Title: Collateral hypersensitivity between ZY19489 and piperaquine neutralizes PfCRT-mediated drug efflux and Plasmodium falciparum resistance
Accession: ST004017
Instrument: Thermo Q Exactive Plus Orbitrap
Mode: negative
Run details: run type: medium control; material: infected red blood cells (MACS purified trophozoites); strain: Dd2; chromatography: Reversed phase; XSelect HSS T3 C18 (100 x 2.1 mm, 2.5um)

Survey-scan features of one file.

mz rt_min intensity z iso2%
526.824 7.44 7.0e4 - -
314.906 7.45 6.0e5 - -
608.836 7.45 2.0e5 - -
264.174 7.45 1.6e5 1 28
96.980 7.45 1.1e5 - -
160.842 7.45 7.7e4 - -
216.928 7.47 4.9e5 - -
201.802 7.47 4.4e5 - -
135.895 7.47 2.5e5 - -
193.816 7.47 2.0e5 - -
96.963 7.47 1.9e5 - -
96.977 7.47 1.7e5 - -
194.928 7.47 1.4e5 - -
252.905 7.47 1.1e5 - -
196.811 7.47 9.2e4 - -
150.889 7.47 8.9e4 - -
130.944 7.47 7.7e4 - -
162.839 7.47 6.9e4 - -
96.977 7.48 1.5e5 - -
265.169 7.48 1.3e5 - -
137.892 7.48 9.0e4 - -
136.892 7.49 6.7e5 - -
154.928 7.49 4.6e5 - -
141.092 7.49 2.6e5 - -
156.925 7.49 1.8e5 - -
270.140 7.49 1.7e5 1 72
250.158 7.49 1.4e5 - -
218.107 7.49 9.9e4 - -
155.071 7.50 6.9e5 - -
141.017 7.50 3.0e5 - -
171.041 7.50 1.7e5 - -
216.093 7.50 1.4e5 - -
218.090 7.50 7.4e4 - -
116.072 7.51 5.3e5 - -
135.030 7.51 1.4e5 - -
96.971 7.51 1.2e5 - -
284.155 7.51 9.8e4 - -
134.047 7.51 8.9e4 - -
218.140 7.52 3.4e5 - -
282.184 7.52 9.1e4 - -
